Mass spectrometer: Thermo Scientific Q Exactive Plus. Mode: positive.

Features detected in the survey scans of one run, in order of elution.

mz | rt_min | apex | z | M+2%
292.129 | 3.73 | 6.4e5 | 1 | -
223.108 | 3.76 | 2.2e6 | 1 | -
281.150 | 3.76 | 8.1e5 | 1 | -
332.182 | 3.84 | 5.8e5 | 1 | -
232.155 | 3.85 | 9.2e5 | 1 | -
303.166 | 3.87 | 5.0e5 | - | -
224.613 | 3.92 | 7.8e5 | 2 | -
243.134 | 3.93 | 2.3e6 | 1 | -
333.156 | 3.94 | 2.5e6 | 1 | -
318.166 | 3.94 | 1.6e6 | 1 | -
361.172 | 3.96 | 1.0e6 | 1 | -
121.028 | 3.97 | 9.4e5 | 1 | -
105.070 | 3.97 | 5.9e5 | - | -
257.653 | 3.98 | 1.1e6 | 2 | -
196.061 | 3.98 | 5.3e5 | 1 | -
185.129 | 4.02 | 1.7e6 | 1 | -
306.145 | 4.03 | 1.4e6 | 1 | -
86.097 | 4.04 | 1.4e6 | - | -
362.156 | 4.04 | 6.1e5 | - | -
187.144 | 4.06 | 6.0e5 | 1 | -
288.192 | 4.08 | 4.9e5 | 1 | -
224.149 | 4.09 | 1.4e6 | 1 | -
179.092 | 4.09 | 1.3e6 | 1 | -
254.150 | 4.09 | 1.3e6 | 1 | -
255.134 | 4.09 | 1.1e6 | 1 | -
196.118 | 4.09 | 9.0e5 | 1 | -
117.055 | 4.09 | 7.0e5 | - | -
237.124 | 4.09 | 6.9e5 | - | -
320.124 | 4.13 | 5.2e5 | 1 | -
321.203 | 4.18 | 1.1e6 | 2 | -
362.156 | 4.23 | 1.3e6 | 1 | -
304.150 | 4.27 | 1.2e6 | 1 | -
116.071 | 4.29 | 1.3e6 | - | -
316.174 | 4.31 | 6.8e5 | 2 | -
253.118 | 4.32 | 6.4e5 | 1 | -
298.186 | 4.33 | 3.1e6 | 1 | 5
270.155 | 4.33 | 3.0e6 | 1 | -
235.118 | 4.33 | 2.8e6 | 1 | -
115.095 | 4.35 | 1.8e6 | 1 | -
280.129 | 4.39 | 5.8e5 | 1 | -
267.170 | 4.44 | 7.8e5 | 1 | -
304.150 | 4.44 | 7.4e5 | 1 | -
290.171 | 4.45 | 5.2e5 | - | -
229.658 | 4.45 | 5.2e5 | - | -
334.140 | 4.48 | 2.4e6 | 1 | -
229.119 | 4.48 | 2.0e6 | 1 | -
261.131 | 4.48 | 1.2e6 | - | -
133.086 | 4.48 | 5.2e5 | - | -
116.071 | 4.49 | 2.4e6 | - | -
223.108 | 4.49 | 1.8e6 | - | -
376.171 | 4.51 | 2.9e6 | 1 | -
318.166 | 4.52 | 2.4e6 | 1 | -
118.065 | 4.53 | 2.8e6 | 1 | -
132.081 | 4.53 | 2.8e6 | - | -
144.081 | 4.53 | 2.5e6 | 1 | -
130.065 | 4.53 | 2.2e6 | - | -
206.095 | 4.53 | 1.6e6 | - | -
326.207 | 4.53 | 1.5e6 | 1 | -
433.244 | 4.53 | 1.2e6 | 1 | -
170.060 | 4.53 | 9.9e5 | 1 | -
117.057 | 4.53 | 8.3e5 | - | -
160.076 | 4.53 | 7.1e5 | - | -
143.073 | 4.53 | 7.0e5 | - | -
330.202 | 4.53 | 5.9e5 | 1 | -
510.292 | 4.53 | 5.8e5 | 1 | -
115.054 | 4.53 | 5.7e5 | - | -
343.197 | 4.55 | 1.6e6 | 1 | -
481.275 | 4.55 | 1.4e6 | 1 | -
275.110 | 4.55 | 1.3e6 | - | -
229.145 | 4.55 | 8.9e5 | - | -
454.266 | 4.55 | 5.9e5 | 1 | -
298.186 | 4.56 | 2.1e6 | 1 | -
332.181 | 4.56 | 1.1e6 | 1 | -
116.071 | 4.57 | 3.9e6 | 1 | -
457.302 | 4.59 | 2.6e6 | 1 | 3
86.096 | 4.59 | 1.6e6 | 1 | -
230.153 | 4.59 | 9.7e5 | - | -
286.176 | 4.60 | 2.3e6 | 1 | -
182.081 | 4.60 | 5.5e5 | - | -
390.187 | 4.61 | 3.6e6 | 1 | -
263.143 | 4.62 | 9.6e5 | - | -
316.187 | 4.62 | 5.6e5 | - | -
267.134 | 4.62 | 5.1e5 | 1 | -
209.138 | 4.65 | 3.9e6 | 1 | -
316.197 | 4.65 | 1.6e6 | 1 | -
254.196 | 4.65 | 1.3e6 | 1 | -
162.055 | 4.65 | 5.8e5 | - | -
139.123 | 4.67 | 6.0e5 | - | -
122.096 | 4.67 | 5.9e5 | - | -
183.113 | 4.67 | 5.0e5 | - | -
577.246 | 4.69 | 3.0e6 | 1 | 5
326.038 | 4.69 | 8.1e5 | - | -
261.145 | 4.72 | 6.7e5 | - | -
187.144 | 4.73 | 7.1e5 | 1 | -
390.187 | 4.75 | 1.2e6 | 1 | -
245.092 | 4.75 | 6.9e5 | 1 | -
277.118 | 4.76 | 1.4e6 | 1 | -
192.069 | 4.76 | 8.5e5 | 1 | -
276.134 | 4.76 | 8.0e5 | 1 | -
181.061 | 4.77 | 2.0e6 | 1 | -
249.124 | 4.79 | 1.1e6 | 1 | -
344.182 | 4.80 | 9.0e5 | 1 | -
400.219 | 4.83 | 1.9e6 | 1 | -
207.149 | 4.83 | 1.7e6 | 1 | -
352.701 | 4.84 | 5.4e5 | 2 | -
190.050 | 4.89 | 1.9e6 | 1 | -
211.108 | 4.92 | 1.2e6 | 1 | -
342.212 | 4.95 | 2.7e6 | 1 | 1
279.144 | 4.95 | 1.3e6 | 1 | -
189.123 | 4.96 | 5.5e5 | - | -
358.197 | 5.01 | 7.3e5 | - | -
295.165 | 5.02 | 1.4e6 | 1 | -
330.202 | 5.02 | 6.2e5 | 1 | -
164.071 | 5.02 | 5.5e5 | - | -
263.139 | 5.04 | 2.6e6 | 1 | -
240.144 | 5.04 | 2.1e6 | 1 | -
286.176 | 5.04 | 1.2e6 | 1 | -
305.157 | 5.04 | 1.2e6 | 1 | -
268.176 | 5.05 | 1.8e6 | 1 | -
410.156 | 5.09 | 8.8e5 | - | -
344.182 | 5.10 | 1.1e6 | 1 | -
144.081 | 5.12 | 4.0e6 | 1 | -
161.107 | 5.12 | 9.4e5 | 1 | -
342.212 | 5.13 | 3.5e6 | 1 | 2
297.155 | 5.13 | 2.9e6 | 1 | -
360.223 | 5.13 | 1.7e6 | 1 | 3
89.060 | 5.13 | 6.8e5 | - | -
319.151 | 5.13 | 6.4e5 | - | -
115.095 | 5.15 | 3.4e6 | 1 | -
254.124 | 5.17 | 8.4e5 | - | -
282.155 | 5.17 | 7.0e5 | - | -
248.140 | 5.17 | 5.6e5 | - | -
355.646 | 5.19 | 1.2e6 | 2 | -
486.256 | 5.20 | 7.2e5 | 1 | -
410.156 | 5.21 | 1.1e6 | 1 | -
343.198 | 5.21 | 9.3e5 | 1 | -
526.214 | 5.21 | 5.2e5 | 1 | -
721.658 | 5.23 | 5.9e5 | 3 | -
115.095 | 5.24 | 3.4e6 | 1 | -
292.129 | 5.24 | 2.1e6 | 1 | -
298.223 | 5.24 | 1.5e6 | 1 | -
328.160 | 5.24 | 5.9e5 | - | -
253.165 | 5.25 | 4.4e6 | 1 | 1
270.191 | 5.25 | 2.4e6 | 1 | -
571.309 | 5.25 | 5.6e5 | 1 | -
475.240 | 5.27 | 7.3e5 | 1 | -
134.060 | 5.28 | 6.3e5 | - | -
345.213 | 5.29 | 2.9e6 | 1 | -
319.140 | 5.29 | 2.6e6 | 1 | -
86.097 | 5.29 | 9.0e5 | 1 | -
262.119 | 5.37 | 4.4e6 | 1 | -
545.256 | 5.37 | 3.0e6 | 1 | 5
246.170 | 5.37 | 7.6e5 | 1 | -
420.188 | 5.37 | 5.5e5 | 1 | -
447.224 | 5.39 | 7.6e5 | 1 | -
322.176 | 5.39 | 6.6e5 | 1 | -
113.964 | 5.40 | 1.1e6 | - | -
448.182 | 5.41 | 7.9e5 | 1 | -
120.081 | 5.41 | 5.1e5 | - | -
295.165 | 5.43 | 1.2e6 | 1 | -
306.145 | 5.44 | 3.1e6 | 1 | -
323.170 | 5.44 | 7.2e5 | 1 | -
474.256 | 5.47 | 1.2e6 | 1 | -
223.108 | 5.47 | 6.2e5 | 1 | -
322.158 | 5.49 | 1.6e6 | 2 | -
349.183 | 5.49 | 1.5e6 | 1 | -
160.076 | 5.49 | 5.7e5 | - | -
404.249 | 5.52 | 1.6e6 | 1 | 3
350.679 | 5.52 | 1.6e6 | 2 | -
700.351 | 5.53 | 7.0e5 | 1 | -
407.239 | 5.53 | 6.2e5 | 1 | -
265.155 | 5.56 | 7.8e5 | 1 | -
120.081 | 5.56 | 6.9e5 | - | -
223.154 | 5.56 | 6.6e5 | - | -
477.891 | 5.58 | 3.6e6 | 3 | -
434.167 | 5.58 | 1.0e6 | 1 | -
716.334 | 5.58 | 6.5e5 | 2 | -
612.299 | 5.58 | 5.6e5 | 1 | -
386.238 | 5.59 | 1.9e6 | 1 | -
341.181 | 5.59 | 1.6e6 | 1 | -
363.163 | 5.59 | 5.2e5 | - | -
86.097 | 5.61 | 5.9e5 | - | -
118.065 | 5.61 | 5.4e5 | - | -
298.150 | 5.62 | 6.8e5 | - | -
412.486 | 5.63 | 6.8e5 | 2 | -
617.314 | 5.63 | 5.8e5 | 1 | -
527.250 | 5.66 | 1.8e6 | 1 | 5
130.050 | 5.66 | 1.7e6 | 1 | -
287.100 | 5.66 | 1.5e6 | 1 | -
551.211 | 5.66 | 8.2e5 | 1 | -
310.176 | 5.66 | 8.1e5 | 1 | -
91.054 | 5.66 | 7.8e5 | 1 | -
378.169 | 5.66 | 5.5e5 | - | -
84.045 | 5.66 | 5.3e5 | - | -
118.086 | 5.67 | 2.7e6 | - | -
86.097 | 5.67 | 6.6e5 | - | -
263.103 | 5.67 | 5.8e5 | - | -
267.144 | 5.69 | 3.5e6 | 1 | 2
312.202 | 5.69 | 1.8e6 | 1 | -
393.152 | 5.70 | 7.6e5 | 1 | -
231.113 | 5.71 | 9.5e5 | 1 | -
314.217 | 5.72 | 4.4e6 | 1 | 2
297.191 | 5.72 | 2.0e6 | 1 | -
86.097 | 5.72 | 9.9e5 | 1 | -
302.150 | 5.73 | 7.3e5 | 1 | -
403.219 | 5.80 | 7.9e5 | 1 | -
243.134 | 5.82 | 5.3e5 | - | -
367.197 | 5.84 | 8.5e5 | 1 | -
298.150 | 5.84 | 7.7e5 | 1 | -
306.181 | 5.84 | 6.8e5 | 1 | -
193.144 | 5.85 | 1.2e6 | 1 | -
448.275 | 5.86 | 1.2e6 | 1 | 5
393.209 | 5.86 | 1.0e6 | - | -
394.213 | 5.87 | 5.1e5 | - | -
328.223 | 5.90 | 2.7e6 | 1 | -
336.700 | 5.90 | 5.6e5 | 2 | -
377.146 | 5.93 | 3.2e6 | 1 | 2
378.166 | 5.93 | 6.9e5 | 1 | -
206.085 | 5.94 | 6.1e5 | 1 | -
416.213 | 5.95 | 6.9e5 | 1 | -
304.166 | 5.97 | 2.9e6 | 1 | -
303.192 | 5.97 | 5.1e5 | 1 | -
403.237 | 5.98 | 1.7e6 | - | -
385.207 | 5.98 | 1.3e6 | 1 | -
430.265 | 5.98 | 1.2e6 | 1 | -
497.272 | 5.99 | 1.6e6 | 1 | 5
306.181 | 5.99 | 8.9e5 | 1 | -
245.186 | 6.02 | 2.4e6 | 1 | -
321.181 | 6.04 | 9.7e5 | 1 | -
314.217 | 6.06 | 6.9e5 | 1 | -
267.180 | 6.08 | 8.1e5 | 1 | -
296.171 | 6.10 | 1.3e6 | 1 | -
243.134 | 6.12 | 1.2e6 | 1 | -
224.134 | 6.12 | 9.6e5 | 2 | -
341.217 | 6.12 | 9.4e5 | 1 | -
298.186 | 6.13 | 7.1e5 | 1 | -
530.684 | 6.16 | 8.2e5 | 2 | -
681.307 | 6.16 | 5.7e5 | 2 | -
350.716 | 6.16 | 1.2e6 | 2 | -
492.301 | 6.16 | 1.2e6 | 1 | -
162.055 | 6.16 | 1.1e6 | 1 | -
304.129 | 6.16 | 5.2e5 | 1 | -
411.222 | 6.18 | 6.5e5 | 1 | -
460.311 | 6.20 | 4.1e6 | 1 | 4
311.170 | 6.20 | 2.4e6 | 1 | -
437.236 | 6.20 | 1.4e6 | 1 | -
356.228 | 6.20 | 1.1e6 | 1 | -
279.170 | 6.21 | 3.8e6 | 1 | -
113.964 | 6.21 | 1.1e6 | - | -
285.123 | 6.21 | 5.1e5 | 1 | -
354.208 | 6.23 | 5.0e5 | 2 | -
359.229 | 6.25 | 1.2e6 | 1 | -
194.081 | 6.25 | 8.7e5 | 1 | -
507.208 | 6.26 | 9.8e5 | 1 | -
374.229 | 6.26 | 9.4e5 | 1 | -
238.137 | 6.28 | 6.8e5 | 2 | -
224.134 | 6.29 | 1.2e6 | 2 | -
337.176 | 6.30 | 2.0e6 | 1 | -
589.265 | 6.30 | 1.8e6 | 2 | -
211.122 | 6.30 | 7.4e5 | 2 | -
460.239 | 6.30 | 7.0e5 | 1 | -
286.158 | 6.32 | 2.5e6 | 2 | -
571.309 | 6.32 | 2.4e6 | 1 | 5
323.160 | 6.32 | 1.7e6 | 1 | -
429.233 | 6.32 | 1.2e6 | 1 | -
474.291 | 6.32 | 8.9e5 | 1 | -
476.214 | 6.32 | 5.9e5 | 1 | -
347.124 | 6.33 | 1.2e6 | 1 | -
474.712 | 6.33 | 9.3e5 | 2 | -
342.176 | 6.36 | 8.5e5 | 1 | -
245.150 | 6.37 | 9.0e5 | 1 | -
405.180 | 6.39 | 1.1e6 | 2 | -
184.097 | 6.39 | 1.0e6 | 1 | -
279.170 | 6.43 | 8.2e5 | 1 | -
536.327 | 6.44 | 1.0e6 | 1 | 5
402.270 | 6.45 | 3.5e6 | 1 | 3
385.243 | 6.45 | 6.2e5 | 1 | -
126.091 | 6.46 | 2.1e6 | 1 | -
359.229 | 6.46 | 1.2e6 | 1 | -
358.243 | 6.46 | 9.0e5 | 1 | -
360.192 | 6.47 | 2.4e6 | 1 | 2
224.134 | 6.47 | 1.1e6 | 2 | -
504.337 | 6.49 | 2.8e6 | 1 | 5
481.262 | 6.49 | 9.5e5 | 1 | -
455.248 | 6.49 | 6.3e5 | 1 | -
328.233 | 6.49 | 7.8e5 | 1 | -
312.202 | 6.49 | 7.3e5 | 1 | -
604.318 | 6.49 | 4.9e5 | 1 | -
360.213 | 6.51 | 1.7e6 | 1 | -
443.250 | 6.54 | 5.1e5 | 1 | -
342.212 | 6.57 | 9.3e5 | 1 | -
266.102 | 6.58 | 5.5e5 | 1 | -
238.137 | 6.60 | 5.9e5 | 2 | -
386.202 | 6.60 | 5.4e5 | 1 | -
700.351 | 6.61 | 2.4e6 | 1 | 8
224.134 | 6.61 | 1.3e6 | 2 | -
355.196 | 6.61 | 1.1e6 | 1 | -
473.259 | 6.61 | 1.0e6 | 1 | 8
518.317 | 6.61 | 8.1e5 | 1 | -
504.265 | 6.61 | 7.5e5 | 1 | -
340.192 | 6.63 | 8.5e5 | 2 | -
277.118 | 6.66 | 5.8e5 | 1 | -
118.086 | 6.68 | 2.4e6 | - | -
360.213 | 6.69 | 1.5e6 | 1 | 14
580.354 | 6.69 | 9.6e5 | 1 | 6
279.170 | 6.71 | 2.6e6 | 1 | -
154.086 | 6.72 | 5.7e5 | 1 | -
318.181 | 6.74 | 6.4e5 | 1 | -
446.296 | 6.75 | 2.4e6 | 1 | 4
548.363 | 6.75 | 2.0e6 | 1 | 6
525.288 | 6.75 | 7.5e5 | 1 | -
113.964 | 6.76 | 1.2e6 | 1 | -
499.275 | 6.76 | 5.2e5 | 1 | -
342.239 | 6.78 | 5.5e5 | 1 | -
402.270 | 6.81 | 6.1e5 | 1 | -
372.259 | 6.85 | 8.4e5 | 1 | -
396.674 | 6.88 | 1.3e6 | 2 | -
792.341 | 6.88 | 9.0e5 | 1 | 12
517.285 | 6.88 | 8.3e5 | - | -
323.160 | 6.89 | 3.1e6 | 1 | 2
548.291 | 6.89 | 7.3e5 | 1 | 5
186.113 | 6.90 | 1.0e6 | 1 | -
182.081 | 6.90 | 5.9e5 | 1 | -
624.380 | 6.92 | 6.9e5 | 1 | 8
281.196 | 6.92 | 4.9e5 | 1 | -
312.202 | 6.93 | 5.1e5 | 1 | -
386.238 | 6.96 | 8.3e5 | 1 | -
399.222 | 6.97 | 8.0e5 | 1 | -
257.150 | 6.97 | 6.4e5 | 1 | -
430.228 | 6.97 | 6.0e5 | 1 | -
87.081 | 6.97 | 5.0e5 | 1 | -
318.181 | 7.00 | 1.9e6 | 1 | -
592.390 | 7.00 | 1.4e6 | 1 | 7
569.314 | 7.00 | 6.3e5 | 1 | -
794.259 | 7.01 | 6.6e5 | 1 | 16
490.322 | 7.02 | 2.0e6 | 1 | 5
227.092 | 7.04 | 1.9e6 | 1 | -
111.081 | 7.05 | 1.0e6 | 1 | -
446.296 | 7.11 | 6.2e5 | 1 | -
561.312 | 7.13 | 7.3e5 | 1 | -
592.318 | 7.13 | 7.3e5 | 1 | 7
668.406 | 7.13 | 5.4e5 | 1 | 7
343.220 | 7.15 | 6.0e5 | 2 | -
416.285 | 7.16 | 8.6e5 | 1 | -
457.266 | 7.18 | 6.8e5 | 1 | -
113.964 | 7.20 | 1.2e6 | - | -
348.167 | 7.20 | 6.8e5 | 1 | -
636.416 | 7.21 | 1.4e6 | 1 | 7
613.340 | 7.21 | 7.2e5 | 1 | -
456.281 | 7.22 | 8.5e5 | 1 | -
193.050 | 7.24 | 1.3e6 | 1 | -
255.086 | 7.24 | 8.1e5 | 1 | -
534.348 | 7.26 | 1.3e6 | 1 | -
443.249 | 7.26 | 6.3e5 | 1 | -
115.095 | 7.28 | 9.6e5 | 1 | -
353.171 | 7.28 | 9.6e5 | 1 | -
394.197 | 7.28 | 8.6e5 | 1 | -
430.265 | 7.28 | 7.6e5 | 1 | -
320.199 | 7.29 | 9.8e5 | 2 | -
195.065 | 7.29 | 7.3e5 | 1 | -
210.113 | 7.29 | 6.2e5 | 1 | -
311.686 | 7.29 | 6.0e5 | 2 | -
342.249 | 7.29 | 5.4e5 | 1 | -
307.165 | 7.31 | 3.0e6 | 1 | -
365.233 | 7.33 | 1.2e6 | 2 | -
605.338 | 7.34 | 7.8e5 | 1 | 7
347.715 | 7.34 | 5.1e5 | 2 | -
636.344 | 7.35 | 6.1e5 | 1 | 7
474.254 | 7.35 | 5.0e5 | 1 | -
110.020 | 7.38 | 1.2e6 | - | -
318.182 | 7.39 | 6.1e5 | 1 | -
680.442 | 7.41 | 1.1e6 | 1 | -
356.228 | 7.41 | 6.0e5 | - | -
635.385 | 7.42 | 3.8e6 | 1 | 9
337.700 | 7.42 | 4.9e5 | 2 | -
316.181 | 7.43 | 9.1e5 | 2 | -
460.311 | 7.43 | 6.3e5 | 1 | -
666.390 | 7.44 | 4.4e6 | 1 | 8
578.374 | 7.48 | 9.2e5 | 1 | 8
296.243 | 7.48 | 5.0e5 | 1 | -
251.185 | 7.50 | 3.7e6 | 1 | 1
342.212 | 7.50 | 3.1e6 | 2 | -
131.086 | 7.50 | 7.7e5 | 1 | -
387.246 | 7.51 | 1.1e6 | 2 | -
369.728 | 7.51 | 4.9e5 | 2 | -
323.166 | 7.52 | 6.1e5 | 2 | -
333.699 | 7.54 | 1.8e6 | 2 | -
487.275 | 7.54 | 6.6e5 | 1 | -
325.186 | 7.55 | 1.1e6 | 2 | -
247.108 | 7.55 | 9.6e5 | 1 | -
303.170 | 7.55 | 6.9e5 | 1 | -
307.165 | 7.56 | 3.7e6 | 1 | 2
319.129 | 7.56 | 8.0e5 | 1 | -
474.291 | 7.56 | 5.4e5 | 1 | -
680.370 | 7.57 | 5.1e5 | 1 | 10
371.251 | 7.60 | 1.4e6 | 2 | -
724.469 | 7.60 | 6.6e5 | 1 | -
359.713 | 7.60 | 6.4e5 | 2 | -
679.411 | 7.61 | 2.1e6 | 1 | 8
319.165 | 7.61 | 6.7e5 | - | -
